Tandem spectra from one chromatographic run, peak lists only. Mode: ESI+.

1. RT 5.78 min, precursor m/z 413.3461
{"ions": [[107.0841,0.12],[119.0840,0.13],[130.0939,0.15],[200.1251,0.16],[216.1412,0.13],[251.1695,0.12],[368.2279,0.13],[378.2556,0.12],[411.2269,0.14],[413.3474,1.00]]}

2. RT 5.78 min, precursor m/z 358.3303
{"ions": [[130.0513,1.00],[130.0724,0.51],[132.0078,0.50],[147.0747,0.50],[170.0540,0.44],[253.2397,0.50],[256.2636,0.47],[322.3043,0.81],[340.3131,0.44],[341.3427,0.49]]}

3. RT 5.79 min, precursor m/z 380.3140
{"ions": [[270.2288,0.44],[318.0339,0.44],[319.8894,0.49],[335.1676,0.46],[343.1321,0.41],[343.2611,0.47],[347.2811,0.45],[364.2667,0.51],[377.7603,0.47],[380.3126,1.00]]}

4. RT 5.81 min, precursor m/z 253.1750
{"ions": [[112.1178,0.51],[123.1165,1.00],[137.1354,0.57],[143.0954,0.58],[147.1255,0.58],[149.1336,0.52],[153.1291,0.62],[179.1446,0.60],[193.1952,0.60],[205.0427,0.59]]}

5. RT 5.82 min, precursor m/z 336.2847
{"ions": [[95.0600,0.78],[151.1064,0.71],[222.1782,0.62],[234.9560,0.63],[267.1881,0.55],[277.1331,0.60],[319.2027,0.68],[334.1955,0.72],[334.2282,0.80],[336.2799,1.00]]}

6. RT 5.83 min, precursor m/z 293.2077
{"ions": [[77.9121,0.29],[123.0437,0.28],[135.0805,0.28],[151.1089,0.41],[155.1354,0.27],[175.1158,0.31],[219.1007,0.35],[273.1820,0.42],[291.1855,0.35],[293.2111,1.00]]}

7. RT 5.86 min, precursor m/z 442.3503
{"ions": [[159.1145,0.18],[257.1982,0.24],[260.1591,0.23],[326.3000,0.19],[360.1531,0.20],[402.1401,0.19],[426.4640,0.21],[435.2883,0.23],[439.2294,0.21],[442.3541,1.00]]}

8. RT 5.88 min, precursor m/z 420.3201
{"ions": [[110.0787,0.29],[111.0686,0.30],[149.0218,0.27],[153.0970,0.34],[167.0411,0.31],[216.9201,0.25],[244.9939,0.30],[417.2135,0.25],[418.2345,0.31],[420.3232,1.00]]}

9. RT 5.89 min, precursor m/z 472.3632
{"ions": [[173.0124,0.93],[213.1203,1.00],[236.1438,0.96],[336.2943,0.96],[352.1790,0.96],[358.1614,0.96],[368.6938,1.00],[425.1783,0.96],[429.1437,0.96],[454.3271,0.93]]}

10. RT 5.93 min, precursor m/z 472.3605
{"ions": [[131.0698,0.22],[234.1333,0.22],[236.1528,0.35],[248.1196,0.30],[268.8764,0.22],[312.7151,0.36],[327.2432,0.22],[371.2671,0.24],[432.2755,0.25],[472.3620,1.00]]}

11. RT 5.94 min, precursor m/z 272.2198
{"ions": [[95.0543,0.75],[123.1168,0.75],[158.9692,0.67],[191.1456,1.00],[210.1646,0.80],[213.1789,0.75],[227.1514,0.80],[252.2008,0.71],[255.1954,0.71],[256.1936,0.74]]}

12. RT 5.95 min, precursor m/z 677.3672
{"ions": [[218.1035,0.21],[226.9625,0.25],[319.2459,0.28],[324.1937,0.21],[359.0555,0.26],[380.2019,0.23],[442.9546,0.21],[491.3053,0.23],[515.3229,0.32],[677.3701,1.00]]}

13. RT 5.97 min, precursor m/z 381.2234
{"ions": [[167.1417,0.12],[196.1696,0.16],[242.0222,0.16],[301.1877,0.16],[316.1878,0.16],[321.1333,0.13],[359.1798,0.15],[379.2415,0.28],[379.3329,0.16],[381.2269,1.00]]}

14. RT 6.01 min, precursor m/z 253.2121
{"ions": [[93.0680,0.27],[101.0088,0.32],[105.0814,0.30],[149.1324,0.28],[157.1224,0.57],[205.1881,0.28],[219.2102,0.28],[235.2032,0.27],[251.2105,0.36],[253.2123,1.00]]}

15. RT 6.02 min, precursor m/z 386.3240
{"ions": [[110.0746,0.22],[179.0247,0.22],[219.1066,0.21],[228.0068,0.21],[234.9438,0.21],[270.7132,0.26],[282.2805,0.19],[290.8431,0.21],[315.1832,0.23],[386.3248,1.00]]}

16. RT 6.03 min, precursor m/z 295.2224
{"ions": [[110.0579,0.36],[141.1238,0.17],[163.0627,0.26],[198.0975,0.21],[255.2358,0.36],[257.2621,0.26],[267.7741,0.31],[293.2072,1.00],[293.2478,0.19],[295.2210,0.32]]}

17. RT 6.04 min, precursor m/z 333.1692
{"ions": [[147.1183,0.22],[175.1315,0.16],[221.0168,0.17],[253.2149,1.00],[254.2145,0.30],[275.0365,0.16],[290.1443,0.26],[291.1283,0.17],[331.1911,0.31],[331.2621,0.22]]}

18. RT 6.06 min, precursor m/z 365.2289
{"ions": [[98.9766,0.07],[148.0709,0.08],[308.1907,0.08],[325.1420,0.11],[343.1798,0.08],[349.2642,0.07],[350.2916,0.09],[360.2021,0.07],[363.2524,0.11],[365.2290,1.00]]}

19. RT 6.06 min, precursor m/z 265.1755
{"ions": [[119.9831,0.80],[169.0483,0.69],[189.1637,0.94],[202.7577,0.73],[211.1437,1.00],[218.1089,0.90],[230.9582,0.71],[234.0628,1.00],[245.2245,0.69],[263.1316,0.71]]}

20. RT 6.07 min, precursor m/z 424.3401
{"ions": [[238.1577,0.39],[257.2108,0.41],[265.1812,0.44],[288.9148,0.63],[319.2079,0.51],[355.1635,0.46],[357.1394,0.45],[374.3718,0.39],[398.7348,0.54],[424.3421,1.00]]}

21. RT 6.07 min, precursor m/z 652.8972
{"ions": [[324.2144,0.34],[349.1861,0.29],[560.5852,0.29],[586.3732,0.25],[597.8654,0.28],[645.3491,0.32],[650.3160,0.34],[650.3485,0.37],[650.4228,0.30],[652.8995,1.00]]}

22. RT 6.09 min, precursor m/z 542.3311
{"ions": [[175.1437,0.09],[251.1663,0.11],[276.2028,0.11],[402.2918,0.10],[489.3037,0.11],[489.4886,0.09],[507.4988,0.12],[532.3469,0.10],[540.3578,0.13],[542.3373,1.00]]}

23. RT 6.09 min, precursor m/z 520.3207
{"ions": [[136.0839,0.21],[275.0727,0.16],[409.9807,0.17],[482.2719,0.17],[509.8500,0.16],[510.3354,0.19],[517.2376,0.24],[517.2496,0.17],[518.2466,0.34],[520.3191,1.00]]}

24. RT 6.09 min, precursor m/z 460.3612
{"ions": [[201.1202,0.19],[236.1461,0.17],[251.1694,0.15],[287.1888,0.18],[290.9720,0.16],[341.0595,0.16],[372.1490,0.17],[436.9051,0.21],[457.9318,0.17],[460.3602,1.00]]}

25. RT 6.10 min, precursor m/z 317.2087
{"ions": [[99.9711,0.66],[111.1211,0.61],[117.0517,0.62],[276.0110,0.64],[277.2134,0.63],[278.2375,0.64],[297.2231,0.75],[299.1941,0.96],[315.2502,0.99],[317.2134,1.00]]}

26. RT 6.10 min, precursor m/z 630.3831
{"ions": [[195.1532,0.53],[288.9352,0.40],[315.1760,0.52],[353.1845,0.47],[355.1734,0.41],[355.2372,0.40],[356.1643,0.40],[435.2260,0.42],[491.1345,0.40],[630.3878,1.00]]}

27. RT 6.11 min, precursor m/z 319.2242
{"ions": [[107.0904,0.16],[117.0710,0.15],[274.1887,0.14],[297.1595,0.12],[299.1966,0.29],[301.2169,0.36],[302.2163,0.12],[303.2320,0.15],[317.2061,0.18],[319.2245,1.00]]}

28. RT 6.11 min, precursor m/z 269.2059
{"ions": [[91.0533,0.11],[98.9825,0.12],[135.1313,0.13],[136.1651,0.12],[232.0393,0.17],[250.1138,0.11],[260.7468,0.13],[267.1555,0.25],[267.1993,0.12],[269.2078,1.00]]}

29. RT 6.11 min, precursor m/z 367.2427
{"ions": [[122.0587,0.26],[182.1001,0.28],[228.1960,0.24],[234.0506,0.25],[271.8735,0.30],[293.2206,0.28],[365.1471,0.54],[365.2286,0.27],[365.2530,0.72],[367.2423,1.00]]}

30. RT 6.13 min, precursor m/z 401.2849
{"ions": [[245.1340,0.09],[276.1529,0.09],[296.2950,0.13],[339.2569,0.10],[358.1529,0.13],[366.2366,0.07],[398.3395,0.07],[399.3044,0.16],[399.3437,0.13],[401.2856,1.00]]}

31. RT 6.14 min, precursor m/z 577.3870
{"ions": [[133.0800,0.12],[135.0803,0.14],[240.0502,0.11],[251.1250,0.11],[319.1881,0.11],[537.0820,0.11],[554.6960,0.10],[569.7544,0.12],[575.0112,0.13],[577.3923,1.00]]}

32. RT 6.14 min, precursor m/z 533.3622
{"ions": [[124.1144,0.10],[153.0033,0.10],[239.0860,0.10],[261.1260,0.09],[266.2030,0.11],[299.1629,0.10],[308.1242,0.10],[327.6564,0.09],[498.3021,0.11],[533.3663,1.00]]}

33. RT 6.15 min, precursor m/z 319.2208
{"ions": [[223.1312,0.24],[225.8388,0.28],[235.1967,0.28],[252.1384,0.28],[259.1134,0.22],[300.2115,0.33],[301.2358,0.30],[317.1716,0.33],[317.1986,0.33],[319.2190,1.00]]}

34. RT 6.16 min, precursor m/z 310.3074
{"ions": [[132.1039,0.23],[235.2062,0.27],[236.0617,0.28],[267.1992,0.26],[268.1683,0.22],[271.1260,0.22],[280.2930,0.33],[293.2444,0.26],[293.2853,0.22],[310.3090,1.00]]}

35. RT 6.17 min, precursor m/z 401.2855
{"ions": [[296.2946,0.04],[399.1783,1.00],[401.2883,0.15]]}

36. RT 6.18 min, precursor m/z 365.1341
{"ions": [[171.0157,0.09],[193.1207,0.08],[299.1620,0.14],[307.1543,0.08],[322.8688,0.09],[327.2105,0.07],[348.2982,0.08],[361.1777,0.09],[363.2261,0.13],[365.1371,1.00]]}

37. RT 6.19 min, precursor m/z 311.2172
{"ions": [[114.0821,0.60],[144.0805,0.39],[149.0681,0.38],[249.8026,0.55],[261.0268,0.39],[274.2521,0.40],[291.2032,0.41],[292.3012,0.49],[309.1352,0.59],[311.2207,1.00]]}

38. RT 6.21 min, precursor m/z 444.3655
{"ions": [[151.1088,0.18],[213.1407,0.12],[245.1871,0.14],[282.1819,0.12],[292.1784,0.14],[298.2687,0.12],[347.9525,0.14],[395.2016,0.15],[401.1731,0.20],[444.3671,1.00]]}

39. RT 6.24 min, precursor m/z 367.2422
{"ions": [[212.9345,0.09],[223.1315,0.10],[237.0350,0.09],[244.0977,0.09],[303.1489,0.10],[347.2105,0.09],[365.1330,0.09],[365.2232,0.16],[365.2567,0.16],[367.2456,1.00]]}

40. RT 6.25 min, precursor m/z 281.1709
{"ions": [[121.0626,0.12],[133.1031,0.13],[135.1129,0.11],[139.0767,0.14],[221.0256,0.20],[245.2266,0.16],[263.2438,0.13],[276.0903,0.15],[279.2350,0.20],[281.1706,1.00]]}

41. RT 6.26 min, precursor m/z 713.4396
{"ions": [[220.9339,0.47],[289.1349,0.34],[302.7713,0.40],[365.1332,0.39],[370.1476,0.34],[399.1841,0.46],[459.2231,0.33],[477.1109,0.33],[711.0939,0.39],[713.4478,1.00]]}

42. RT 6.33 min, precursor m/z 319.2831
{"ions": [[79.0564,0.28],[133.0949,0.41],[135.0527,0.41],[151.0973,0.56],[153.0946,0.34],[305.0127,0.32],[316.9585,0.27],[317.1725,0.34],[317.2057,1.00],[319.2845,0.40]]}

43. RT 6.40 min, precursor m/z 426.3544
{"ions": [[111.1169,0.06],[144.1018,0.06],[207.1398,0.06],[256.8470,0.06],[306.9342,0.06],[309.2820,0.23],[357.9091,0.08],[367.6664,0.08],[399.9597,0.06],[426.3568,1.00]]}

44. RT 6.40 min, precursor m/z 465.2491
{"ions": [[247.1356,0.06],[331.9614,0.06],[339.1691,0.06],[365.1551,0.07],[385.2915,1.00],[386.2556,0.08],[386.2982,0.34],[430.7655,0.06],[458.1615,0.06],[462.7910,0.10]]}

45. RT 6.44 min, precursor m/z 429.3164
{"ions": [[147.9185,0.08],[306.1678,0.08],[309.2781,0.13],[310.2837,0.07],[349.0786,0.08],[390.1341,0.07],[408.1482,0.07],[426.3608,0.20],[427.3549,0.11],[429.3148,1.00]]}

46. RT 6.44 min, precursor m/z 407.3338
{"ions": [[95.0503,0.48],[136.0352,0.45],[142.9357,0.30],[169.1986,0.33],[239.1479,1.00],[294.2165,0.32],[339.1580,0.81],[381.3315,0.34],[392.2164,0.36],[407.3299,0.51]]}

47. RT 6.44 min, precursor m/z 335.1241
{"ions": [[135.0111,0.07],[142.9408,0.05],[194.0732,0.06],[239.8625,0.05],[273.1057,0.05],[279.0482,0.06],[295.1677,0.14],[332.3309,0.06],[333.1994,0.05],[335.1252,1.00]]}

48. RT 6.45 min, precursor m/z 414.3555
{"ions": [[96.0874,0.16],[136.9258,0.15],[219.1449,0.15],[239.0867,0.15],[355.2823,0.22],[366.4161,0.17],[369.1655,0.17],[371.1618,0.34],[372.1651,0.16],[414.3577,1.00]]}

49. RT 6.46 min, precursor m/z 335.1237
{"ions": [[207.1772,0.11],[270.2321,0.12],[274.1197,0.12],[293.1694,0.11],[294.2370,0.13],[295.1690,0.19],[296.1755,0.11],[316.1627,0.11],[333.2030,0.18],[335.1268,1.00]]}

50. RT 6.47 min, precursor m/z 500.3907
{"ions": [[147.1207,0.16],[226.9411,0.16],[236.1486,0.58],[238.1548,0.15],[261.8827,0.17],[283.2161,0.16],[407.3344,0.14],[456.9188,0.18],[498.4194,0.15],[500.3968,1.00]]}

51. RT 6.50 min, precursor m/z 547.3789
{"ions": [[275.1487,0.07],[310.1506,0.07],[329.2150,0.07],[434.2094,0.08],[438.7249,0.07],[451.3622,0.21],[468.3888,0.18],[473.3752,0.07],[525.9968,0.07],[547.3808,1.00]]}

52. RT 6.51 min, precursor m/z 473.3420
{"ions": [[200.9537,0.17],[235.1482,0.21],[251.1347,0.24],[337.2257,0.17],[443.7501,0.23],[454.7621,0.21],[455.0274,0.19],[455.3629,0.17],[471.0139,0.21],[473.3479,1.00]]}

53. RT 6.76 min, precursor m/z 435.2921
{"ions": [[144.0778,0.40],[166.0887,0.53],[186.1372,0.43],[210.1118,0.46],[289.1635,0.42],[351.1999,0.90],[352.1906,0.40],[355.2812,1.00],[377.2138,0.63],[433.4039,0.47]]}

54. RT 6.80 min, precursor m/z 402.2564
{"ions": [[124.0347,0.08],[140.0383,0.07],[268.9640,0.09],[282.2589,0.07],[293.2272,0.06],[358.1917,0.07],[381.1875,0.07],[399.2438,0.06],[399.3088,0.15],[402.2562,1.00]]}

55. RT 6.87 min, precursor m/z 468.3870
{"ions": [[177.1362,0.14],[192.0267,0.14],[221.1450,0.22],[257.2454,0.20],[283.1775,0.56],[424.1571,0.13],[451.3637,1.00],[452.3687,0.27],[466.3044,0.26],[468.3862,0.27]]}

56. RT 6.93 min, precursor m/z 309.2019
{"ions": [[75.0938,0.06],[174.9839,0.06],[181.1237,0.06],[235.2090,0.06],[259.9410,0.07],[271.1740,0.07],[281.8141,0.06],[307.1468,0.06],[307.2119,0.10],[309.2049,1.00]]}

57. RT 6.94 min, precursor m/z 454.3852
{"ions": [[111.1231,0.17],[199.9842,0.11],[269.2250,0.11],[284.2014,0.17],[293.2849,0.09],[385.1517,0.12],[391.2823,0.11],[409.1264,0.09],[411.0731,0.15],[454.3886,1.00]]}

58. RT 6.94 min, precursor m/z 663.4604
{"ions": [[109.0953,0.10],[316.2189,0.10],[331.1459,0.15],[477.3308,0.10],[587.4337,0.11],[622.3754,0.11],[629.4034,0.15],[652.8483,0.12],[661.3865,0.13],[663.4689,1.00]]}

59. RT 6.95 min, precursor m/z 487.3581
{"ions": [[168.9629,0.28],[194.9390,0.21],[263.1465,0.21],[271.1683,0.30],[358.2027,0.24],[375.2343,0.35],[447.3710,0.22],[453.2839,0.30],[485.3227,0.24],[487.3625,1.00]]}

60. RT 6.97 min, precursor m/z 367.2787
{"ions": [[107.0820,0.14],[123.1187,0.14],[125.1321,0.14],[189.1774,0.15],[243.2211,0.17],[285.1317,0.14],[297.1794,0.34],[364.2628,0.15],[365.2597,0.16],[367.2805,1.00]]}

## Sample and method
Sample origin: Homo sapiens
Acquired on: maXis
Study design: Skin swab samples were collected from 17 facial spots of one volunteer every day for 10 days to map the skin surface chemistry over time. Beauty products used by the subject were also analysed to relate skin molecules to product exposure.
Preparation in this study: Skin swabs extracted in 50% ethanol, analysed by LC-MS/MS on a Bruker maXis qTOF.
Material: facial skin swab
Time: day 1
Project: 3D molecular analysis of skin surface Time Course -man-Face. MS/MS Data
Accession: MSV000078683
